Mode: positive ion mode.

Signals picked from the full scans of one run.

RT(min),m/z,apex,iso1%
0.53,186.958,3.1e1,-
0.53,154.967,7.1e0,-
0.56,107.951,1.2e1,-
0.58,303.884,9.1e0,-
0.58,102.014,7.1e0,-
0.59,236.950,5.2e0,-
0.61,114.971,9.8e0,-
0.64,128.956,4.0e1,-
0.64,143.959,2.8e1,-
0.64,195.921,6.1e0,-
0.65,156.969,8.1e0,-
0.68,146.169,2.3e1,-
0.70,123.044,4.9e1,-
0.70,756.843,4.9e1,-
0.70,133.003,3.2e1,-
0.70,417.875,2.6e1,-
0.70,787.805,2.3e1,-
0.70,116.990,2.0e1,-
0.71,445.837,4.9e1,-
0.71,785.832,4.8e1,-
0.71,170.068,4.1e1,-
0.71,582.895,3.9e1,-
0.71,703.799,3.8e1,-
0.71,226.991,3.6e1,-
0.71,152.039,3.4e1,-
0.71,497.915,3.2e1,-
0.71,475.783,3.0e1,-
0.71,130.019,2.9e1,-
0.71,110.311,2.5e1,-
0.71,470.916,2.2e1,-
0.71,105.006,2.2e1,-
0.71,105.965,1.2e1,-
0.72,450.910,4.6e1,-
0.72,496.915,4.5e1,-
0.72,443.873,4.0e1,-
0.72,583.895,3.8e1,-
0.72,442.883,3.7e1,-
0.72,754.859,3.2e1,-
0.72,153.039,2.3e1,-
0.72,680.826,1.7e1,-
0.72,955.804,1.2e1,-
0.72,812.861,1.1e1,-
0.73,242.006,3.0e1,-
0.73,728.851,2.5e1,-
0.73,355.936,1.4e1,-
0.73,571.849,1.2e1,-
0.73,760.811,1.2e1,-
0.74,117.949,2.2e1,-
0.85,120.066,4.1e1,-
0.87,203.060,4.6e1,-
0.87,118.089,2.3e1,-
0.92,643.162,4.8e1,-
0.93,618.240,4.6e1,-
0.94,576.102,4.7e1,-
0.94,673.177,4.7e1,-
0.94,396.049,4.6e1,-
0.94,322.091,4.5e1,-
0.94,133.063,4.3e1,-
0.94,189.039,2.5e1,-
0.94,775.136,2.4e1,-
0.95,776.127,4.2e1,-
0.95,354.105,2.9e1,-
0.96,314.979,2.3e1,-
0.97,169.018,3.8e1,-
0.98,227.022,3.4e1,-
0.98,660.997,2.1e1,-
0.99,278.035,2.9e1,-
1.00,758.985,2.1e1,-
1.00,230.994,2.0e1,-
1.01,499.120,3.0e1,-
1.01,591.024,1.6e1,-
1.02,127.040,2.7e1,-
1.03,553.073,2.4e1,-
1.03,843.135,1.5e1,-
1.03,143.034,9.4e0,-
1.03,531.960,8.1e0,-
1.04,490.187,3.6e1,-
1.04,738.152,2.9e1,-
1.04,554.986,1.3e1,-
1.04,101.027,8.6e0,-
1.05,303.011,8.1e0,-
1.05,144.983,6.5e0,-
1.06,396.039,4.5e1,-
1.06,495.018,2.4e1,-
1.07,499.112,2.0e1,-
1.07,368.005,1.1e1,-
1.07,276.001,3.4e1,-
1.07,435.019,1.6e1,-
1.07,189.040,1.1e1,-
1.07,169.015,9.1e0,-
1.08,130.053,4.4e1,-
1.08,497.014,1.1e1,-
1.09,115.038,1.4e1,-
1.10,448.173,9.1e0,-
1.10,129.018,8.1e0,-
1.11,110.007,6.1e0,-
1.12,157.015,2.3e1,-
1.12,172.988,7.2e0,-
1.12,118.092,1.9e1,-
1.12,212.847,8.1e0,-
1.13,147.076,2.8e1,-
1.13,265.027,1.8e1,-
1.13,433.024,1.6e1,-
1.13,368.018,1.5e1,-
1.14,247.047,3.4e1,-
1.14,123.047,2.5e1,-
1.14,129.022,1.9e1,-
1.14,159.946,7.1e0,-
1.16,169.019,1.3e1,-
1.16,143.029,9.1e0,-
1.17,165.054,2.4e1,-
1.18,165.058,2.6e1,-
1.18,111.031,5.1e0,-
1.18,130.968,1.3e1,-
1.18,145.058,7.1e0,-
1.19,150.062,1.2e1,-
1.20,105.114,9.1e0,-
1.22,289.084,6.1e0,-
1.22,289.993,5.1e0,-
1.23,113.967,2.0e1,-
1.24,365.114,3.5e1,-
1.25,141.962,3.6e1,-
1.25,588.071,1.0e1,-
1.26,128.957,1.7e1,-
1.26,453.000,1.1e1,-
1.27,148.063,4.2e1,-
1.27,130.050,3.5e1,-
1.27,139.003,2.3e1,-
1.27,138.059,6.1e0,-
1.28,230.993,2.7e1,-
1.31,152.060,4.3e1,-
1.31,111.006,1.3e1,-
1.32,460.200,2.7e1,-
1.32,101.027,2.2e1,-
1.32,133.068,1.7e1,-
1.32,558.099,7.1e0,-
1.33,136.064,4.4e1,19
1.33,157.012,2.7e1,-
1.33,112.054,2.1e1,-
1.33,408.014,1.0e1,-
1.33,281.059,9.1e0,-
1.34,405.977,6.1e0,-
1.34,235.016,5.1e0,-
1.35,123.047,2.6e1,-
1.35,143.037,1.5e1,-
1.35,268.957,1.2e1,-
1.35,127.036,1.2e1,-
1.37,129.019,3.9e1,-
1.37,307.098,8.1e0,-
1.38,130.968,2.0e1,-
1.38,134.046,1.3e1,-
1.39,133.036,4.9e1,-
1.39,128.952,1.8e1,-
1.40,113.965,1.8e1,-
1.40,433.986,1.4e1,-
1.40,186.960,7.1e0,-
1.40,102.056,1.3e1,-
1.41,175.031,1.8e1,-
1.42,420.963,1.4e1,-
1.43,269.974,1.6e1,-
1.43,276.124,8.1e0,-
1.45,431.956,1.7e1,-
1.45,348.078,4.2e1,-
1.45,113.969,1.7e1,-
1.45,308.096,1.6e1,-
1.45,189.042,1.5e1,-
1.45,365.101,1.1e1,-
1.45,101.021,5.7e0,-
1.46,115.039,1.5e1,-
1.47,157.011,2.6e1,-
1.47,147.073,1.4e1,-
1.47,118.084,9.7e0,-
1.49,141.020,4.4e1,-
1.49,165.057,3.3e1,-
1.49,452.986,3.0e1,-
1.49,123.007,1.1e1,-
1.50,143.036,4.6e1,-
1.50,277.040,4.0e1,-
1.50,463.991,1.6e1,-
1.50,102.057,6.8e0,-
1.50,428.044,6.4e0,-
1.51,450.988,4.8e1,-
1.51,485.035,1.3e1,-
1.51,147.032,2.9e1,-
1.51,175.024,2.2e1,-
1.51,435.981,1.8e1,-
1.51,314.979,1.5e1,-
1.51,248.030,1.4e1,-
1.51,289.986,1.2e1,-
1.51,102.097,7.1e0,-
1.51,427.016,7.1e0,-
1.51,232.997,5.1e0,-
1.52,187.108,2.4e1,-
1.53,406.143,1.9e1,-
1.54,201.963,2.1e1,-
1.54,392.983,1.6e1,-
1.54,106.050,5.1e0,-
1.56,338.099,3.6e1,-
1.56,186.961,7.1e0,-
1.57,229.159,3.4e1,-
1.57,128.955,2.6e1,-
1.57,113.964,1.9e1,-
1.58,116.071,1.0e1,-
1.60,215.029,5.1e0,-
1.61,263.015,1.2e1,-
1.63,139.003,1.4e1,-
1.63,143.036,1.2e1,-
1.63,383.093,6.9e0,-
1.64,228.968,3.5e1,-
1.64,113.968,2.7e1,-
1.64,211.967,1.8e1,22
1.66,288.995,6.5e0,-
1.67,228.975,3.3e1,-
1.67,277.039,1.4e1,-
1.67,276.004,1.0e1,-
1.69,111.029,8.1e0,-
1.70,241.887,5.1e0,-
1.71,136.081,1.4e1,-
1.71,101.023,6.1e0,-
1.71,107.949,6.1e0,-
1.72,139.008,1.6e1,-
1.72,102.095,9.8e0,-
1.73,104.106,9.1e0,-
1.73,241.176,6.1e0,-
1.73,115.038,9.1e0,-
1.76,128.954,2.9e1,-
1.76,381.092,1.1e1,-
1.76,292.132,1.0e1,-
1.76,129.020,9.1e0,-
1.77,275.995,1.5e1,-
1.78,142.958,6.1e0,-
1.78,143.965,2.0e1,-
1.79,145.939,1.2e1,-
1.80,697.077,1.6e1,-
1.80,121.068,1.4e1,-
1.80,257.562,9.1e0,-
1.81,337.096,1.9e1,-
1.81,119.045,1.1e1,-
1.81,115.047,1.0e1,-
1.82,104.110,1.1e1,-
1.84,111.017,6.1e0,-
1.84,420.182,1.4e1,-
1.84,386.115,7.4e0,-
1.85,217.959,3.6e1,-
1.85,159.034,1.2e1,-
1.87,241.161,4.5e1,-
1.87,219.138,3.0e1,-
1.87,199.944,9.1e0,-
1.88,355.083,4.5e1,-
1.88,666.079,4.1e1,-
1.88,152.058,2.7e1,-
1.88,189.956,2.4e1,-
1.88,524.211,2.4e1,-
1.88,290.990,2.0e1,-
1.88,275.572,1.5e1,-
1.88,220.136,5.1e0,-
1.89,119.053,3.6e1,-
1.89,213.985,2.4e1,-
1.89,205.037,2.1e1,-
1.89,221.094,1.9e1,-
1.89,328.148,1.8e1,-
1.90,102.094,5.1e0,-
1.92,189.124,1.9e1,-
1.92,159.030,9.1e0,-
1.93,128.956,3.8e1,-
1.93,169.014,3.8e1,-
1.94,169.018,4.2e1,-
1.95,205.032,9.1e0,-
1.95,252.074,2.5e1,-
1.98,260.166,3.2e1,-
1.99,229.160,2.8e1,-
1.99,184.980,6.1e0,-
2.00,219.135,3.0e1,-
2.00,114.972,1.3e1,-
2.00,165.053,1.2e1,-
2.00,156.970,7.9e0,-
2.00,120.084,6.1e0,-
2.02,111.029,8.5e0,-
2.03,116.072,1.5e1,-
2.03,193.125,8.1e0,-
2.04,370.176,1.5e1,-
2.04,516.232,1.3e1,-
2.05,447.218,1.0e1,-
2.08,241.159,2.6e1,-
2.10,128.952,3.9e1,-
2.10,100.513,7.1e0,-
2.11,142.963,8.1e0,-
2.11,115.968,7.1e0,-
2.11,128.954,3.7e1,-
2.11,158.002,8.1e0,-
2.11,166.082,6.1e0,-
2.13,145.050,9.1e0,-
2.13,386.006,6.1e0,-
2.14,111.021,1.5e1,-
2.15,378.741,1.1e1,-
2.15,123.044,9.4e0,-
2.15,127.044,5.2e0,-
2.16,478.112,3.6e1,-
2.16,228.135,8.1e0,-
2.16,120.082,7.8e0,-
2.17,148.063,8.1e0,-
2.18,158.004,1.2e1,-
2.19,145.929,1.2e1,-
2.19,156.968,7.1e0,-
2.19,157.030,5.1e0,-
2.21,186.962,2.7e1,-
2.21,420.108,6.1e0,-
2.22,115.968,8.4e0,-
2.22,150.056,2.0e1,-
2.23,100.507,9.1e0,-
2.25,291.096,7.9e0,-
2.25,415.106,6.1e0,-
2.27,335.135,3.5e1,-
2.27,296.131,2.7e1,-
2.27,128.953,3.6e1,-
2.27,351.110,3.3e1,-
2.27,166.085,1.4e1,-
2.27,317.192,9.1e0,-
2.31,140.048,1.8e1,-
2.32,128.956,4.7e1,-
2.32,132.107,7.7e0,-
2.33,130.969,4.5e1,-
2.33,286.146,3.9e1,-
2.33,283.132,4.6e1,-
2.33,111.022,1.8e1,-
2.33,362.178,7.1e0,-
2.33,112.962,7.1e0,-
2.34,275.097,7.1e0,-
2.35,112.013,1.2e1,-
2.36,110.020,7.1e0,-
2.36,554.731,7.1e0,-
2.38,111.978,8.1e0,-
2.38,186.959,2.6e1,-
2.39,145.936,1.5e1,-
2.39,115.969,1.1e1,-
2.39,376.176,1.0e1,-
2.40,459.217,2.4e1,-
2.40,159.972,7.5e0,-
2.40,185.026,5.9e0,-
2.42,321.102,4.3e1,-
2.42,151.040,7.2e0,-
2.42,126.959,7.2e0,-
2.43,306.138,6.1e0,-
2.44,169.050,4.5e1,-
2.44,187.061,1.8e1,-
2.44,139.987,8.1e0,-
2.45,100.507,6.1e0,-
2.46,145.933,1.4e1,-
2.47,443.167,1.7e1,-
2.47,118.084,8.1e0,-
2.48,114.975,1.4e1,-
2.48,143.964,1.3e1,-
2.49,116.074,1.9e1,-
2.49,304.161,1.5e1,-
2.49,169.976,7.1e0,-
2.50,186.958,2.9e1,-
2.50,115.966,9.1e0,-
2.50,113.003,6.1e0,-
2.51,349.994,3.3e1,-
2.52,189.962,2.0e1,-
2.53,446.223,5.1e0,-
2.54,107.051,1.5e1,-
2.55,103.056,4.4e1,-
2.55,746.368,8.1e0,-
2.55,167.788,5.1e0,-
2.56,745.382,2.8e1,-
2.59,128.954,4.7e1,-
2.59,434.159,4.3e1,-
2.60,111.982,9.1e0,-
2.60,159.966,8.6e0,-
2.61,114.976,1.1e1,-
2.62,169.058,2.1e1,-
2.64,200.144,1.2e1,-
2.64,215.143,1.0e1,-
2.64,241.898,7.1e0,-
2.64,117.965,6.1e0,-
2.65,261.049,3.4e1,-
2.65,249.131,2.7e1,-
2.65,155.035,2.6e1,-
2.65,145.928,1.2e1,-
2.65,102.092,8.1e0,-
2.66,195.125,2.7e1,-
2.66,227.111,2.5e1,-
2.66,213.170,6.4e0,-
2.66,475.217,6.1e0,-
2.66,250.128,6.1e0,-
2.67,165.051,1.8e1,-
2.67,123.045,1.7e1,-
2.71,202.108,4.4e1,-
2.71,242.107,2.7e1,-
2.71,382.188,1.8e1,-
2.72,114.972,1.3e1,-
2.73,331.200,1.9e1,-
2.74,279.139,3.6e1,-
2.74,114.968,1.5e1,-
2.75,116.080,6.3e0,-
2.76,360.211,1.4e1,-
2.77,158.085,1.5e1,-
2.77,112.016,1.2e1,-
2.78,274.176,2.1e1,-
